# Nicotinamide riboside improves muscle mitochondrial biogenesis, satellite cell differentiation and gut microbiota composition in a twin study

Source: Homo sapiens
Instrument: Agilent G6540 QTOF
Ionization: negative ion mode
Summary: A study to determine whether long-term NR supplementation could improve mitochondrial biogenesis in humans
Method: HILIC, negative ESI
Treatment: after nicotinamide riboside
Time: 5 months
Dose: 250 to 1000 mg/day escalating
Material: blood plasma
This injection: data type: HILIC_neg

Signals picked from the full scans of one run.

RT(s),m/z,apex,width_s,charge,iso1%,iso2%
29,394.991,1.7e3,23,-,-,-
29,533.000,1.7e3,23,-,-,-
29,488.997,1.7e3,24,-,-,-
29,614.999,1.7e3,17,-,-,-
29,649.002,1.6e3,13,-,-,-
29,286.990,1.6e3,4,-,-,-
29,647.005,1.5e3,16,-,-,-
29,412.991,1.5e3,10,-,-,-
29,528.999,1.4e3,45,-,-,-
29,675.002,1.3e3,24,-,-,-
29,549.006,1.3e3,5,-,-,-
29,442.996,1.3e3,13,-,-,-
29,298.996,1.3e3,8,-,-,-
29,374.992,1.8e3,26,-,-,-
29,422.999,1.8e3,9,-,-,-
29,579.001,1.5e3,15,-,-,-
30,464.997,1.6e3,12,-,-,-
30,534.999,1.5e3,34,-,-,-
31,505.006,1.4e3,4,-,-,-
31,614.994,1.6e3,4,-,-,-
31,298.993,1.2e3,7,-,-,-
32,107.050,2.6e3,2,-,-,-
32,187.007,6.8e4,2,1,9,-
32,419.060,4.8e3,2,-,-,-
32,397.001,2.8e3,5,-,-,-
33,172.992,4.0e3,2,-,-,-
34,518.998,1.3e3,6,-,-,-
34,978.991,1.3e3,3,-,-,-
35,367.159,1.1e4,2,1,21,-
35,178.881,5.1e3,5,-,-,-
35,369.174,3.0e3,4,-,-,-
36,397.206,4.3e3,3,-,-,-
36,180.879,3.2e3,5,-,-,-
37,399.222,1.0e4,2,-,-,-
38,448.998,1.4e3,4,-,-,-
39,878.590,6.0e3,2,-,-,-
39,519.002,1.4e3,10,-,-,-
39,456.994,1.4e3,28,-,-,-
39,618.998,1.4e3,15,-,-,-
39,412.992,1.3e3,20,-,-,-
40,850.559,2.2e4,2,1,48,-
40,852.573,1.1e4,2,1,38,-
40,854.590,9.0e3,2,1,44,26
40,508.995,1.7e3,12,-,-,-
40,259.002,1.7e3,10,-,-,-
40,450.996,1.6e3,21,-,-,-
40,444.992,1.3e3,8,-,-,-
40,487.004,1.3e3,5,-,-,-
40,291.000,1.3e3,8,-,-,-
40,531.002,1.2e3,7,-,-,-
40,826.559,2.2e4,2,1,46,-
40,824.543,6.8e3,2,1,48,-
40,350.997,1.6e3,4,-,-,-
40,274.993,1.4e3,12,-,-,-
40,338.995,1.4e3,23,-,-,-
40,414.999,1.3e3,9,-,-,-
40,582.998,1.3e3,11,-,-,-
40,316.994,1.3e3,7,-,-,-
41,828.574,1.3e4,3,1,47,-
41,830.590,1.1e4,2,1,43,20
41,373.001,2.0e3,12,-,-,-
41,318.987,1.9e3,17,-,-,-
41,426.991,1.6e3,24,-,-,-
41,388.998,1.5e3,28,-,-,-
41,258.999,1.5e3,13,-,-,-
41,566.999,1.5e3,48,-,-,-
41,396.994,1.4e3,15,-,-,-
41,322.994,1.4e3,16,-,-,-
41,512.999,1.4e3,24,-,-,-
41,256.987,1.3e3,12,-,-,-
41,339.003,1.3e3,7,-,-,-
42,802.561,4.3e4,2,1,47,-
42,800.543,2.8e3,2,-,-,-
42,294.986,1.8e3,16,-,-,-
42,392.995,1.5e3,12,-,-,-
42,412.998,1.3e3,4,-,-,-
42,776.545,2.3e3,2,-,-,-
42,774.532,1.8e3,2,-,-,-
42,500.999,1.7e3,8,-,-,-
42,434.996,1.4e3,12,-,-,-
42,538.995,1.3e3,2,-,-,-
42,606.993,1.3e3,7,-,-,-
42,424.995,1.2e3,18,-,-,-
43,748.525,1.8e3,2,-,-,-
43,439.000,1.3e3,5,-,-,-
43,354.996,1.3e3,13,-,-,-
44,446.996,1.3e3,4,-,-,-
45,370.996,1.3e3,59,-,-,-
46,103.040,2.9e3,4,-,-,-
48,117.056,3.8e3,3,-,-,-
48,587.003,1.4e3,24,-,-,-
48,614.998,1.3e3,60,-,-,-
48,366.996,1.5e3,12,-,-,-
51,318.985,1.4e3,5,-,-,-
52,350.990,1.8e3,9,-,-,-
52,296.999,1.3e3,13,-,-,-
53,320.998,1.3e3,4,-,-,-
55,129.056,2.0e4,4,1,9,-
56,244.989,1.3e3,5,-,-,-
56,318.985,1.4e3,6,-,-,-
57,747.564,3.9e3,7,1,36,-
58,61.989,1.3e3,7,-,-,-
59,764.553,6.9e3,2,1,39,13
59,762.538,4.5e3,3,1,49,-
59,736.524,1.3e3,2,-,-,-
60,745.550,2.7e3,6,1,38,-
61,376.988,2.3e3,10,-,-,-
61,533.000,1.6e3,10,-,-,-
61,619.001,1.4e3,26,-,-,-
61,374.993,1.4e3,20,-,-,-
61,484.996,1.4e3,17,-,-,-
61,470.995,1.3e3,62,-,-,-
62,103.040,2.9e4,3,-,-,-
62,129.056,7.6e3,3,-,-,-
62,162.983,3.6e3,6,-,-,-
62,719.531,3.1e3,4,1,41,-
62,244.989,2.3e3,10,-,-,-
62,294.983,2.1e3,6,-,-,-
62,259.000,2.0e3,6,-,-,-
62,386.991,1.9e3,10,-,-,-
62,490.995,1.9e3,13,-,-,-
62,530.998,1.9e3,9,-,-,-
62,368.993,1.8e3,15,-,-,-
62,336.994,1.8e3,6,-,-,-
62,318.991,1.8e3,9,-,-,-
62,262.993,1.7e3,9,-,-,-
62,405.001,1.7e3,6,-,-,-
62,504.999,1.7e3,21,-,-,-
62,416.998,1.7e3,7,-,-,-
62,268.988,1.7e3,23,-,-,-
62,334.994,1.6e3,6,-,-,-
62,254.990,1.6e3,5,-,-,-
62,480.998,1.6e3,15,-,-,-
62,548.998,1.5e3,12,-,-,-
62,428.997,1.5e3,9,-,-,-
62,352.992,1.5e3,7,-,-,-
62,514.999,1.5e3,10,-,-,-
62,582.999,1.5e3,17,-,-,-
62,482.998,1.5e3,50,-,-,-
62,717.518,1.5e3,3,-,-,-
62,631.000,1.4e3,9,-,-,-
62,550.998,1.4e3,35,-,-,-
62,595.000,1.4e3,13,-,-,-
62,456.995,1.4e3,15,-,-,-
62,380.993,1.4e3,7,-,-,-
62,360.994,1.4e3,12,-,-,-
62,512.998,1.3e3,12,-,-,-
62,663.002,1.3e3,26,1,41,105
62,520.991,1.3e3,6,-,-,-
62,801.008,1.3e3,9,-,-,-
62,560.998,1.3e3,24,-,-,-
62,396.996,1.3e3,5,-,-,-
62,316.998,1.3e3,8,-,-,-
62,112.986,6.3e4,4,1,2,-
62,178.051,2.7e4,2,-,-,-
62,68.996,1.2e4,4,-,-,-
62,239.085,8.3e3,2,-,-,-
62,144.992,4.2e3,4,-,-,-
62,244.986,2.8e3,7,-,-,-
62,440.996,2.1e3,9,-,-,-
62,118.993,2.1e3,4,-,-,-
62,423.001,2.0e3,6,-,-,-
62,293.176,1.9e3,2,-,-,-
62,458.992,1.9e3,16,-,-,-
62,94.996,1.8e3,3,-,-,-
62,373.002,1.8e3,9,-,-,-
62,534.998,1.8e3,10,-,-,-
62,500.997,1.7e3,14,-,-,-
62,291.002,1.7e3,4,-,-,-
62,434.996,1.7e3,9,-,-,-
62,438.994,1.6e3,16,-,-,-
62,274.994,1.6e3,10,-,-,-
62,376.992,1.6e3,10,-,-,-
62,418.994,1.6e3,7,-,-,-
62,366.998,1.6e3,7,-,-,-
62,555.001,1.6e3,7,-,-,-
62,398.998,1.5e3,10,-,-,-
62,415.000,1.5e3,12,-,-,-
62,466.997,1.5e3,9,-,-,-
62,322.997,1.5e3,12,-,-,-
62,180.990,1.5e3,6,-,-,-
62,430.998,1.4e3,9,-,-,-
62,567.000,1.4e3,28,-,-,-
62,570.998,1.4e3,14,-,-,-
62,468.996,1.4e3,10,-,-,-
62,362.994,1.4e3,6,-,-,-
62,344.988,1.4e3,28,-,-,-
62,394.990,1.4e3,12,-,-,-
62,574.999,1.3e3,8,-,-,-
62,478.997,1.3e3,17,-,-,-
62,598.997,1.3e3,15,-,-,-
62,292.989,1.3e3,5,-,-,-
62,520.997,1.3e3,24,-,-,-
62,230.990,1.3e3,6,-,-,-
62,633.007,1.3e3,4,-,-,-
62,382.999,1.3e3,15,-,-,-
62,597.000,1.3e3,21,-,-,-
63,294.987,2.2e3,19,-,-,-
63,408.994,2.2e3,9,-,-,-
63,341.001,2.0e3,9,-,-,-
63,473.000,1.9e3,37,-,-,-
63,302.992,1.8e3,6,-,-,-
63,448.997,1.7e3,6,-,-,-
63,497.003,1.6e3,9,-,-,-
63,506.991,1.6e3,5,-,-,-
63,446.997,1.5e3,16,-,-,-
63,420.998,1.5e3,14,-,-,-
63,400.994,1.4e3,7,-,-,-
63,342.988,1.4e3,5,-,-,-
63,306.997,1.3e3,6,-,-,-
63,412.998,1.3e3,21,-,-,-
63,338.996,1.3e3,9,-,-,-
63,304.988,1.3e3,4,-,-,-
63,519.003,1.3e3,5,-,-,-
64,130.993,1.8e3,5,-,-,-
64,448.306,1.7e3,4,-,-,-
64,454.996,1.5e3,21,-,-,-
64,649.001,1.5e3,39,-,-,-
64,464.995,1.5e3,7,-,-,-
64,516.999,1.4e3,37,-,-,-
64,537.002,1.4e3,39,-,-,-
64,336.990,1.3e3,14,-,-,-
66,115.040,6.0e3,3,-,-,-
68,588.331,1.4e3,3,-,-,-
69,568.362,3.8e3,4,1,28,-
69,338.993,1.3e3,32,-,-,-
70,566.345,4.3e3,4,1,23,-
72,564.330,5.2e3,4,1,37,-
73,530.301,1.6e3,3,-,-,-
73,540.330,1.2e4,4,1,30,5
73,608.318,2.2e3,4,-,-,-
73,374.996,1.3e3,4,-,-,-
75,612.331,2.9e3,3,-,-,-
75,588.330,5.5e3,3,1,32,-
75,481.281,2.6e3,3,-,-,-
76,590.345,2.6e3,4,1,26,-
76,356.999,1.3e3,11,-,-,-
76,558.332,1.3e3,4,-,-,-
76,568.361,1.5e4,4,1,28,8
76,636.349,1.7e3,4,1,37,-
76,645.007,1.5e3,9,-,-,-
77,1089.705,1.8e3,3,-,-,-
77,376.988,1.4e3,15,-,-,-
78,566.346,1.9e4,4,1,28,-
78,634.332,2.4e3,4,-,-,-
78,452.995,1.5e3,53,-,-,-
78,1087.692,1.2e3,3,-,-,-
79,554.341,1.3e3,2,-,-,-
79,632.318,2.2e3,3,-,-,-
79,1085.672,1.4e3,2,-,-,-
79,423.000,1.3e3,18,-,-,-
80,564.330,2.1e4,3,1,32,-
80,356.993,1.5e3,12,-,-,-
80,360.992,1.3e3,10,-,-,-
81,1059.662,3.7e3,3,1,62,32
81,374.991,1.6e3,20,-,-,-
81,503.000,1.2e3,24,-,-,-
81,540.331,4.4e4,4,1,28,7
81,1035.662,6.4e3,3,1,53,18
81,1530.994,1.8e3,3,1,65,-
81,530.302,1.7e3,7,1,33,43
81,480.309,1.6e3,4,-,-,-
82,608.318,3.6e3,5,1,34,-
84,538.315,2.4e3,4,-,-,-
84,526.314,1.3e3,3,-,-,-
85,584.357,2.3e3,4,1,43,-
87,244.988,1.7e3,21,-,-,-
87,324.992,1.3e3,22,-,-,-
87,582.995,1.3e3,20,-,-,-
87,332.998,1.3e3,14,-,-,-
87,356.997,1.5e3,26,-,-,-
87,376.991,1.3e3,20,-,-,-
88,512.300,2.3e3,3,1,42,-
89,587.000,1.4e3,13,-,-,-
89,585.001,1.2e3,26,-,-,-
90,334.995,1.7e3,9,-,-,-
90,182.825,1.4e3,3,-,-,-
90,576.248,1.3e3,3,-,-,-
91,484.999,1.3e3,12,-,-,-
92,480.994,1.4e3,20,-,-,-
93,438.996,1.3e3,9,-,-,-
93,324.990,1.9e3,5,-,-,-
94,322.993,1.9e3,6,-,-,-
95,357.056,7.7e3,3,1,16,-
95,243.063,4.8e3,3,-,-,-
95,333.095,3.3e3,3,-,-,-
95,289.067,2.9e3,3,-,-,-
95,279.039,2.5e3,3,-,-,-
97,244.988,1.3e3,20,-,-,-
99,344.987,1.3e3,5,-,-,-
101,294.986,1.4e3,79,-,-,-
105,376.988,1.4e3,7,-,-,-
105,498.996,1.3e3,48,-,-,-
109,524.278,4.8e3,4,1,33,14
109,350.992,1.9e3,66,-,-,-
111,500.278,3.3e3,4,1,30,-
111,185.032,2.3e3,14,-,-,-
112,228.038,1.6e3,17,-,-,-
113,480.308,1.3e3,4,-,-,-
114,478.293,1.4e3,4,-,-,-
115,424.990,1.3e3,13,-,-,-
115,458.992,1.3e3,93,-,-,-
115,432.994,1.2e3,20,-,-,-
118,408.994,1.5e3,50,-,-,-
118,390.997,1.4e3,35,-,-,-
119,476.278,4.0e3,4,1,33,-
119,263.104,2.2e3,4,-,-,-
121,452.278,1.5e3,4,-,-,-
126,326.991,1.7e3,19,-,-,-
127,182.032,2.0e3,4,-,-,-
136,490.994,1.4e3,13,-,-,-
136,350.990,1.3e3,9,-,-,-
139,420.993,1.2e3,9,-,-,-
142,400.994,1.4e3,40,-,-,-
147,418.995,1.4e3,10,-,-,-
150,376.989,1.4e3,61,-,-,-
150,226.993,1.3e3,18,-,-,-
151,209.067,9.0e3,4,-,-,-
151,199.038,2.6e3,5,-,-,-
151,440.996,1.5e3,89,-,-,-
151,885.548,1.5e3,4,1,46,-
151,244.987,1.3e3,57,-,-,-
152,308.998,1.7e3,42,-,-,-
152,418.994,1.4e3,9,-,-,-
156,432.996,1.3e3,59,-,-,-
158,318.991,1.2e3,10,-,-,-
160,228.038,1.8e3,14,-,-,-
161,350.991,1.3e3,19,-,-,-
172,268.986,1.4e3,10,-,-,-
175,218.989,1.3e3,49,-,-,-
175,400.988,1.3e3,4,-,-,-
178,374.991,1.3e3,28,-,-,-
180,264.993,1.4e3,30,-,-,-
185,244.987,1.4e3,13,-,-,-
187,350.993,1.4e3,6,-,-,-
189,196.947,1.4e3,3,-,-,-
190,632.728,2.0e3,6,-,-,-
190,718.686,1.6e3,4,-,-,-
191,884.613,2.3e3,5,1,33,81
191,716.688,2.1e3,6,-,-,-
191,800.650,2.1e3,6,1,26,65
191,968.574,1.8e3,5,1,49,106
191,1052.534,1.5e3,5,-,-,-
191,634.725,1.4e3,6,-,-,-
191,1138.494,1.3e3,5,-,-,-
191,1222.457,1.3e3,4,1,40,-
192,548.766,2.7e3,6,-,-,-
192,1054.533,1.6e3,4,1,33,40
192,212.922,2.0e3,6,-,-,-
192,298.881,1.4e3,6,-,-,-
193,128.960,2.8e4,6,1,2,8
193,296.883,4.8e3,6,-,-,-
193,380.844,3.0e3,7,-,-,-
193,464.806,2.2e3,6,-,-,-
195,118.931,2.2e3,2,-,-,-
196,390.999,1.3e3,2,-,-,-
196,108.902,7.0e3,14,-,-,-
196,1002.084,1.7e3,2,-,-,-
196,1004.080,1.7e3,3,-,-,-
197,1006.077,1.8e3,3,-,-,-
202,258.765,1.2e3,16,-,-,-
203,110.899,4.4e3,12,-,-,-
203,332.697,1.4e3,17,-,-,-
203,252.993,1.3e3,8,-,-,-
203,1004.079,1.6e3,7,-,-,-
203,599.000,1.3e3,11,-,-,-
203,284.999,1.3e3,9,-,-,-
204,134.865,1.5e3,12,-,-,-
204,318.989,1.4e3,9,-,-,-
204,488.995,1.3e3,45,-,-,-
204,314.992,1.3e3,21,-,-,-
204,452.998,1.3e3,45,-,-,-
204,356.995,1.3e3,18,-,-,-
205,94.925,2.5e3,6,-,-,-
205,92.928,2.4e3,12,-,-,-
205,955.974,1.9e3,13,-,-,-
205,334.995,1.5e3,8,-,-,-
205,367.000,1.3e3,9,-,-,-
205,500.997,1.3e3,20,-,-,-
205,556.492,1.2e3,10,-,-,-
205,408.995,1.4e3,7,-,-,-
206,132.868,1.4e3,13,-,-,-
206,470.995,1.2e3,35,-,-,-
207,300.993,1.4e3,29,-,-,-
207,406.996,1.4e3,23,-,-,-
208,384.994,1.4e3,9,-,-,-
208,396.993,1.4e3,9,-,-,-
209,292.988,1.3e3,5,-,-,-
209,468.999,1.3e3,3,-,-,-
210,440.997,1.6e3,16,-,-,-
210,416.997,1.3e3,12,-,-,-
216,368.992,1.4e3,36,-,-,-
218,264.993,2.2e3,71,-,-,-
218,356.997,1.5e3,10,-,-,-
219,472.998,1.3e3,34,-,-,-
219,344.987,1.4e3,15,-,-,-
219,374.988,1.3e3,7,-,-,-
220,376.990,1.6e3,72,-,-,-
220,324.993,1.3e3,60,-,-,-
222,490.996,1.4e3,50,-,-,-
